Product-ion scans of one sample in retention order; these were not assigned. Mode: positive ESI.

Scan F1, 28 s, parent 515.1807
'151.122': 3
'187.096': 9
'189.097': 8
'285.077': 4
'287.073': 3
'387.080': 9
'395.043': 5
'397.039': 13
'399.038': 12
'453.072': 4
'454.993': 4
'469.078': 5
'491.254': 8
'498.213': 4
'498.285': 3
'505.014': 34
'509.005': 100
'511.003': 78
'511.095': 12
'511.154': 14
'511.189': 4
'515.182': 97

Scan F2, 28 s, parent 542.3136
'155.069': 12
'173.079': 11
'217.105': 8
'261.131': 13
'393.210': 7
'397.039': 6
'399.035': 9
'455.188': 7
'491.263': 10
'498.230': 4
'498.292': 5
'505.012': 21
'509.006': 56
'511.003': 52
'511.092': 9
'511.148': 12
'515.094': 5
'515.139': 8
'515.184': 100
'515.257': 6
'525.294': 13
'542.316': 94

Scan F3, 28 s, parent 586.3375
'155.070': 13
'173.080': 11
'217.107': 11
'261.131': 11
'305.155': 9
'349.183': 6
'387.080': 8
'397.044': 8
'498.194': 6
'505.000': 5
'505.016': 8
'509.004': 33
'511.005': 28
'511.143': 6
'515.141': 10
'515.186': 50
'515.251': 4
'525.286': 22
'542.255': 16
'542.318': 100
'569.311': 10
'586.339': 76

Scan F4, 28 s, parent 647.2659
'155.071': 5
'173.081': 4
'217.106': 5
'261.132': 8
'305.164': 4
'399.052': 4
'505.022': 5
'509.007': 13
'511.006': 14
'515.129': 5
'515.188': 21
'525.291': 8
'542.219': 5
'542.266': 6
'542.313': 32
'569.316': 10
'586.175': 7
'586.211': 4
'586.270': 3
'586.343': 45
'587.127': 3
'647.263': 100

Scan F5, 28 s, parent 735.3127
'455.183': 2
'471.158': 2
'515.182': 2
'542.314': 2
'586.338': 5
'645.187': 1
'647.196': 2
'647.265': 16
'705.120': 1
'707.034': 1
'707.208': 2
'707.267': 4
'707.356': 100
'735.311': 57

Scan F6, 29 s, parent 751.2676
'471.160': 3
'508.999': 1
'515.188': 1
'515.238': 1
'542.310': 2
'586.333': 3
'611.187': 1
'647.032': 1
'647.230': 2
'647.263': 8
'675.129': 2
'675.187': 2
'707.254': 4
'707.353': 79
'734.980': 2
'735.107': 1
'735.206': 2
'735.234': 1
'735.306': 93
'751.265': 100

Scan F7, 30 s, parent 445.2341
'59.064': 39
'355.263': 4
'373.274': 1
'425.137': 2
'426.140': 11
'426.323': 1
'445.233': 100

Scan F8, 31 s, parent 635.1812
'254.975': 5
'445.232': 100
'471.160': 8
'481.120': 8
'481.187': 11
'481.266': 6
'481.301': 5
'500.148': 11
'509.122': 5
'513.182': 5
'558.155': 14
'569.173': 9
'572.160': 5
'573.175': 11
'573.198': 11
'613.172': 19
'613.260': 23
'613.316': 8
'613.359': 25
'617.178': 9
'618.177': 5
'635.180': 92

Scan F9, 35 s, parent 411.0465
'149.023': 1
'199.098': 1
'217.017': 100
'284.169': 1
'284.199': 17
'309.038': 2
'310.217': 6
'324.231': 3
'349.268': 2
'349.292': 1
'351.210': 1
'358.289': 2
'367.208': 3
'367.274': 58
'393.320': 1
'411.045': 11

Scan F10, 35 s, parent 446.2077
'59.063': 55
'60.066': 7
'217.018': 1
'387.175': 1
'399.170': 13
'411.164': 1
'413.186': 1
'443.233': 100
'443.331': 1

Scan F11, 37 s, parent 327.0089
'59.063': 1
'98.985': 10
'174.992': 12
'175.122': 7
'236.114': 1
'250.999': 9
'269.163': 1
'280.181': 18
'294.195': 3
'323.223': 2
'324.243': 100
'327.008': 8

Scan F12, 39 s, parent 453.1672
'195.033': 1
'259.065': 2
'415.211': 22
'432.236': 4
'435.798': 1
'437.193': 100
'437.263': 2
'437.308': 1
'453.167': 82

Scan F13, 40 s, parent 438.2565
'100.076': 1
'226.216': 2
'244.227': 100
'315.122': 2
'337.105': 12
'337.234': 1
'438.256': 10

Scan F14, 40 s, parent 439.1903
'226.215': 3
'227.223': 1
'239.149': 1
'244.227': 100
'245.230': 34
'337.102': 4
'361.148': 2
'362.149': 1
'421.325': 1
'439.191': 100

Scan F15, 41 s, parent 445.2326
'58.887': 2
'59.064': 42
'195.036': 2
'244.227': 20
'245.231': 19
'336.144': 1
'361.146': 3
'362.154': 1
'437.805': 1
'438.193': 3
'438.256': 2
'438.291': 1
'438.324': 2
'439.191': 100
'439.250': 4
'439.332': 4
'439.363': 1
'445.237': 77

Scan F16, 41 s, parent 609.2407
'116.969': 2
'195.036': 56
'245.230': 2
'266.206': 2
'281.135': 9
'390.973': 1
'397.204': 1
'415.171': 2
'415.210': 72
'418.908': 5
'439.191': 20
'439.342': 2
'445.239': 44
'445.292': 4
'445.354': 1
'450.874': 4
'460.225': 4
'460.269': 100
'460.330': 3
'460.352': 3
'471.345': 1
'609.240': 24

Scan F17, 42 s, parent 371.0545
'59.063': 9
'85.027': 3
'116.969': 7
'149.108': 5
'152.988': 3
'184.856': 4
'195.035': 100
'197.161': 2
'234.998': 3
'241.182': 3
'268.949': 12
'285.012': 2
'295.004': 2
'297.203': 3
'310.996': 11
'329.007': 15
'329.201': 4
'335.296': 2
'336.255': 3
'353.045': 8
'353.260': 28
'371.054': 78

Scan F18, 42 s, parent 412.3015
'98.985': 5
'195.036': 28
'208.953': 25
'217.017': 5
'218.018': 8
'268.948': 4
'310.999': 4
'311.190': 6
'318.922': 40
'329.009': 10
'353.259': 9
'370.295': 4
'371.052': 37
'371.182': 3
'371.217': 4
'371.246': 3
'371.267': 9
'371.296': 32
'371.336': 3
'394.930': 46
'395.320': 3
'412.305': 100

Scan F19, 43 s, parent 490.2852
'195.035': 1
'208.952': 15
'297.103': 1
'318.921': 20
'320.926': 1
'326.142': 1
'341.165': 3
'428.890': 32
'429.885': 1
'430.174': 1
'430.886': 1
'446.220': 4
'488.740': 1
'490.285': 100

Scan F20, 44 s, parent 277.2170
'59.062': 12
'98.978': 4
'107.084': 8
'157.025': 10
'161.094': 5
'194.916': 11
'219.160': 12
'235.168': 25
'277.218': 100

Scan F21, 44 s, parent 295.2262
'59.064': 3
'67.057': 4
'101.109': 6
'116.967': 16
'134.977': 4
'149.023': 23
'149.133': 4
'151.110': 8
'167.105': 3
'177.007': 4
'179.142': 15
'195.035': 88
'195.134': 3
'201.048': 14
'219.054': 9
'237.082': 100
'277.216': 54
'279.093': 45
'279.153': 7
'279.188': 5
'279.232': 27
'295.225': 21

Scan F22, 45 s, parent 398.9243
'98.985': 10
'179.143': 16
'195.035': 94
'199.075': 4
'208.957': 4
'210.948': 18
'219.066': 5
'237.080': 100
'274.984': 6
'277.173': 12
'277.216': 59
'279.093': 29
'279.182': 4
'279.233': 17
'295.117': 7
'295.150': 6
'295.221': 15
'295.311': 5
'320.921': 15
'322.917': 23
'338.966': 7
'398.920': 8

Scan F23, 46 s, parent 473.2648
'59.063': 13
'195.033': 2
'208.953': 16
'210.950': 21
'212.949': 3
'318.925': 2
'320.919': 24
'322.916': 20
'430.883': 2
'432.885': 100
'433.210': 1
'449.911': 3
'473.264': 27

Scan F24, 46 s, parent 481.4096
'59.063': 8
'195.034': 3
'208.953': 9
'210.950': 10
'212.951': 2
'271.236': 1
'318.930': 4
'320.920': 26
'322.916': 18
'322.944': 1
'423.360': 4
'432.841': 3
'432.885': 100
'449.905': 5
'473.035': 1
'473.228': 2
'473.266': 50
'473.371': 2
'481.407': 15

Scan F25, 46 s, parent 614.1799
'208.954': 2
'210.949': 3
'320.920': 7
'322.916': 5
'423.355': 3
'430.895': 1
'432.884': 34
'449.897': 1
'449.917': 1
'452.873': 1
'472.981': 1
'473.265': 16
'473.345': 2
'481.338': 1
'481.416': 5
'496.146': 2
'512.871': 2
'530.873': 3
'531.841': 2
'555.167': 9
'612.235': 1
'614.179': 100

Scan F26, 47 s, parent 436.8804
'76.997': 1
'80.977': 1
'98.985': 28
'100.988': 1
'191.176': 2
'203.141': 3
'208.951': 3
'209.189': 2
'210.950': 35
'212.946': 21
'214.177': 2
'219.175': 15
'311.224': 7
'322.916': 25
'324.912': 35
'326.908': 8
'329.200': 2
'335.212': 2
'369.138': 3
'370.255': 3
'370.295': 100
'436.879': 98

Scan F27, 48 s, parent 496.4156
'208.953': 3
'210.949': 14
'212.946': 7
'283.170': 4
'302.294': 5
'320.917': 7
'322.916': 15
'323.918': 10
'324.912': 10
'325.918': 9
'434.881': 100
'435.884': 56
'436.893': 3
'437.884': 21
'451.898': 4
'452.868': 37
'452.919': 3
'454.869': 64
'454.921': 6
'455.145': 3
'455.187': 16
'496.413': 18

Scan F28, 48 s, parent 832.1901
'228.935': 4
'284.873': 5
'300.888': 5
'374.875': 4
'376.873': 5
'395.079': 8
'434.879': 8
'435.890': 7
'437.881': 7
'454.870': 12
'496.397': 4
'528.858': 53
'529.861': 6
'530.849': 10
'530.887': 4
'546.865': 17
'588.891': 5
'594.167': 4
'638.158': 8
'656.167': 9
'772.081': 3
'832.185': 100

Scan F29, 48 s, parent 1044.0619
'302.883': 2
'394.885': 2
'434.878': 2
'452.875': 2
'454.860': 1
'496.407': 2
'521.143': 3
'528.854': 12
'528.897': 3
'529.862': 2
'530.853': 2
'546.868': 4
'586.896': 2
'589.160': 1
'594.170': 3
'614.183': 14
'616.175': 100
'638.175': 2
'656.167': 13
'772.092': 1
'832.183': 48
'1044.057': 38

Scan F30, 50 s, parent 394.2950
'98.985': 5
'168.053': 4
'203.143': 13
'208.953': 10
'210.949': 10
'215.026': 4
'219.174': 33
'232.982': 3
'233.034': 16
'250.993': 7
'251.049': 5
'264.230': 6
'269.005': 7
'293.003': 13
'311.020': 13
'320.919': 31
'327.078': 100
'327.193': 7
'327.225': 5
'327.254': 9
'376.982': 27
'394.294': 48

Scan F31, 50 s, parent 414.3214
'85.029': 3
'144.100': 1
'145.048': 1
'208.951': 3
'210.950': 2
'219.176': 2
'233.034': 2
'235.203': 1
'250.995': 2
'269.003': 3
'311.012': 3
'320.919': 11
'327.077': 10
'327.253': 2
'327.276': 1
'376.982': 7
'377.327': 1
'394.238': 1
'394.292': 13
'394.346': 1
'396.906': 1
'414.320': 100

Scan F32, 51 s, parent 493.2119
'59.064': 5
'98.984': 5
'208.952': 15
'210.950': 19
'211.954': 4
'212.947': 3
'217.018': 6
'318.925': 3
'320.918': 18
'321.923': 13
'322.915': 14
'323.920': 8
'331.132': 8
'387.191': 4
'395.098': 10
'414.322': 24
'432.884': 53
'433.149': 5
'433.887': 100
'450.872': 26
'451.161': 25
'493.210': 16

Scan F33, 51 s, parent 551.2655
'59.063': 12
'195.037': 2
'208.952': 4
'210.949': 5
'275.069': 2
'320.918': 10
'322.916': 6
'331.131': 10
'377.091': 4
'387.193': 4
'395.101': 13
'414.319': 4
'432.883': 41
'433.156': 3
'433.888': 31
'450.871': 8
'451.162': 23
'493.206': 13
'493.248': 2
'532.852': 4
'549.511': 4
'551.263': 100

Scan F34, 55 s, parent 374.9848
'98.985': 22
'148.888': 2
'163.075': 100
'208.952': 54
'232.984': 3
'250.992': 2
'269.007': 5
'272.258': 7
'274.977': 2
'277.006': 2
'278.013': 2
'292.996': 3
'311.017': 6
'314.985': 15
'318.922': 73
'332.995': 4
'343.012': 2
'343.157': 6
'343.180': 2
'343.245': 3
'343.294': 2
'374.985': 34

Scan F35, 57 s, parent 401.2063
'59.063': 72
'161.094': 1
'163.076': 3
'165.055': 2
'179.108': 1
'221.116': 5
'243.107': 2
'364.020': 2
'365.101': 3
'365.136': 100
'365.224': 1
'365.292': 1
'401.204': 21

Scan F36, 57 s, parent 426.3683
'59.064': 20
'165.062': 3
'221.117': 7
'240.236': 2
'243.092': 1
'365.135': 100
'365.313': 2
'366.255': 2
'401.205': 37
'401.265': 9
'401.319': 2
'401.341': 2
'401.388': 2
'426.366': 11

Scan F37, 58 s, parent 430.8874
'98.985': 42
'195.035': 28
'208.953': 47
'210.950': 32
'221.120': 2
'237.083': 37
'261.147': 2
'318.922': 24
'320.918': 44
'365.102': 2
'365.136': 100
'365.273': 3
'373.276': 2
'391.290': 2
'401.205': 42
'401.237': 3
'409.328': 5
'426.268': 8
'426.305': 9
'426.367': 21
'426.385': 12
'430.886': 85

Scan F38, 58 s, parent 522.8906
'75.001': 3
'93.011': 9
'98.985': 9
'167.001': 5
'168.998': 3
'202.979': 8
'204.977': 5
'208.952': 25
'210.950': 9
'254.249': 3
'272.259': 83
'318.923': 26
'320.920': 38
'365.138': 2
'394.904': 2
'410.924': 3
'412.922': 2
'437.373': 15
'466.285': 12
'466.355': 2
'495.426': 36
'522.890': 100

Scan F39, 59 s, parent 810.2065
'254.249': 1
'272.259': 39
'524.887': 4
'542.323': 3
'543.324': 2
'543.508': 20
'557.163': 2
'616.175': 91
'810.204': 100

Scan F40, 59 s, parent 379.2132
'55.057': 27
'59.064': 29
'98.985': 26
'98.997': 6
'143.156': 5
'147.078': 11
'149.024': 100
'151.085': 15
'195.035': 13
'210.950': 37
'212.950': 35
'214.954': 13
'250.178': 5
'278.124': 15
'322.913': 57
'323.203': 22

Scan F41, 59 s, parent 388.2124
'67.059': 7
'135.123': 4
'147.062': 7
'149.026': 38
'163.074': 30
'209.187': 8
'210.950': 23
'212.945': 11
'214.952': 11
'232.978': 11
'241.176': 31
'322.912': 20
'322.930': 11
'335.295': 46
'353.302': 31
'371.196': 42
'371.235': 11
'378.972': 28
'379.260': 11
'379.286': 21
'379.311': 28
'388.215': 100

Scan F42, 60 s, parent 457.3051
'59.063': 5
'208.960': 8
'314.989': 4
'318.915': 7
'367.306': 5
'375.328': 2
'384.323': 8
'385.312': 4
'388.271': 3
'397.013': 5
'402.334': 15
'403.317': 8
'420.371': 3
'422.324': 48
'428.890': 11
'437.203': 3
'437.344': 3
'437.373': 36
'446.273': 3
'446.326': 100
'446.394': 3
'457.306': 9

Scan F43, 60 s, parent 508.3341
'100.077': 3
'195.035': 5
'208.953': 5
'237.081': 6
'254.253': 3
'272.257': 100
'272.999': 3
'384.323': 3
'385.313': 7
'402.341': 5
'422.325': 33
'428.890': 10
'437.169': 3
'437.256': 4
'437.330': 3
'437.372': 18
'446.326': 61
'457.248': 4
'457.290': 3
'457.313': 3
'457.355': 7
'508.331': 25

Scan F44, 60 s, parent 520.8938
'75.001': 4
'93.010': 10
'98.984': 9
'167.001': 4
'195.036': 7
'202.978': 13
'208.952': 28
'237.081': 7
'272.257': 100
'318.922': 57
'385.303': 3
'387.222': 4
'402.340': 3
'403.320': 5
'422.314': 5
'422.332': 12
'428.891': 9
'437.369': 16
'446.326': 42
'457.361': 3
'508.338': 30
'520.892': 89

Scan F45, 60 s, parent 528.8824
'98.985': 4
'202.976': 8
'208.952': 35
'210.950': 9
'212.952': 4
'237.081': 7
'272.257': 55
'318.923': 56
'320.918': 5
'322.915': 17
'324.915': 6
'402.335': 8
'410.925': 11
'422.326': 11
'428.870': 6
'437.379': 8
'446.328': 22
'446.359': 7
'457.323': 4
'508.333': 25
'520.891': 100
'528.881': 32

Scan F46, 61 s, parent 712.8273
'172.975': 17
'272.256': 9
'282.948': 7
'284.943': 3
'318.920': 9
'322.916': 5
'392.912': 9
'394.906': 10
'422.326': 4
'446.324': 6
'508.339': 4
'520.892': 21
'528.884': 10
'528.917': 4
'555.178': 4
'557.153': 6
'559.138': 9
'614.173': 58
'616.175': 100
'674.210': 39
'674.338': 5
'712.823': 52

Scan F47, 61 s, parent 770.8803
'59.063': 33
'282.943': 9
'394.907': 11
'520.889': 14
'528.867': 5
'557.146': 6
'559.152': 7
'614.175': 36
'616.178': 64
'626.834': 11
'628.841': 9
'671.127': 5
'674.180': 20
'674.213': 6
'674.239': 7
'712.430': 7
'712.792': 5
'712.830': 53
'721.836': 8
'738.760': 8
'738.802': 100
'770.876': 64

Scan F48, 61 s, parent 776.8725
'59.063': 23
'394.914': 4
'520.885': 8
'528.894': 4
'557.164': 4
'560.163': 4
'614.170': 27
'616.173': 38
'616.209': 6
'674.170': 7
'674.198': 5
'674.227': 7
'712.415': 5
'712.824': 44
'721.817': 14
'738.500': 6
'738.809': 78
'738.846': 4
'738.898': 5
'770.876': 100
'771.126': 5
'776.872': 75

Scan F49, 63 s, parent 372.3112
'59.064': 1
'85.029': 12
'144.100': 2
'149.022': 2
'196.036': 1
'205.084': 2
'211.205': 1
'221.108': 1
'272.265': 2
'273.218': 1
'294.244': 1
'299.255': 1
'304.299': 12
'313.144': 5
'313.237': 10
'333.277': 4
'336.290': 1
'350.302': 3
'351.293': 3
'368.269': 3
'368.354': 1
'372.311': 100

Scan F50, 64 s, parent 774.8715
'59.064': 22
'184.072': 24
'304.294': 1
'335.251': 1
'350.295': 2
'372.311': 23
'372.357': 1
'385.266': 1
'416.289': 2
'416.336': 78
'421.349': 2
'421.366': 1
'500.314': 4
'500.340': 1
'516.704': 1
'518.175': 1
'518.231': 3
'518.251': 2
'518.322': 100
'774.866': 74

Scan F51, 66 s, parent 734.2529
'172.977': 3
'174.973': 1
'184.073': 12
'284.942': 3
'286.937': 2
'394.911': 2
'396.913': 3
'398.329': 6
'424.344': 2
'476.312': 4
'494.323': 36
'557.161': 3
'610.171': 2
'610.370': 34
'614.171': 1
'616.176': 100
'638.163': 1
'656.158': 3
'674.174': 3
'674.225': 24
'716.821': 21
'734.262': 4

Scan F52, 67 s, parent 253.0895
'59.064': 44
'88.938': 2
'116.968': 38
'134.978': 3
'152.989': 2
'195.036': 100
'253.089': 6

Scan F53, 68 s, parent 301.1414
'57.073': 3
'116.036': 4
'159.118': 1
'180.980': 2
'187.112': 2
'188.995': 2
'195.035': 12
'211.106': 3
'226.130': 1
'230.247': 1
'253.082': 3
'256.177': 2
'256.260': 9
'258.994': 1
'267.170': 3
'274.186': 3
'274.274': 92
'277.000': 2
'283.280': 2
'283.340': 3
'284.222': 100
'301.141': 38

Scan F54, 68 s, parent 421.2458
'176.105': 10
'269.164': 7
'272.128': 7
'274.274': 20
'275.009': 5
'284.221': 21
'299.161': 10
'300.997': 2
'301.139': 8
'301.227': 2
'338.960': 5
'338.977': 5
'339.250': 5
'340.252': 2
'362.203': 3
'379.197': 6
'398.063': 3
'399.252': 37
'399.330': 100
'401.879': 3
'403.316': 3
'421.249': 94

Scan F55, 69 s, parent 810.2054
'184.073': 2
'550.326': 1
'557.163': 2
'568.338': 16
'576.173': 1
'576.405': 1
'616.175': 88
'810.204': 100

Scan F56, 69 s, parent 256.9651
'59.063': 2
'98.978': 7
'149.024': 100
'149.059': 2
'154.933': 6
'156.104': 3
'158.013': 2
'172.940': 2
'173.127': 15
'214.951': 1
'215.154': 6
'256.962': 22

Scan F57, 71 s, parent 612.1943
'184.073': 52
'254.247': 5
'502.229': 2
'526.328': 5
'544.339': 100
'612.193': 33

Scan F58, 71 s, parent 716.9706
'59.064': 2
'184.072': 11
'254.248': 13
'502.220': 5
'502.251': 2
'526.320': 4
'544.338': 97
'612.194': 100
'612.333': 2
'612.387': 3
'612.413': 5
'716.976': 6

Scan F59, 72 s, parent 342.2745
'59.062': 100
'240.986': 12
'258.994': 9
'259.013': 8
'259.942': 3
'277.009': 3
'293.212': 6
'301.100': 3
'301.136': 10
'307.224': 2
'307.254': 5

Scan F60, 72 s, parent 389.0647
'116.968': 10
'134.978': 2
'152.989': 2
'195.035': 100
'277.008': 1
'329.008': 2
'342.274': 2
'371.054': 17
'389.065': 6

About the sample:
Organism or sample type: Rattus norvegicus
Preparation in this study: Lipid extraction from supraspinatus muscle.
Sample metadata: material: supraspinatus muscle; time: 60 days after surgery; health: rotator cuff tear; setting: right shoulder
Title: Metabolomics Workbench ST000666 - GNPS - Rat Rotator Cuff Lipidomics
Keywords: Metabolomics Workbench, ST000666, MS analysis
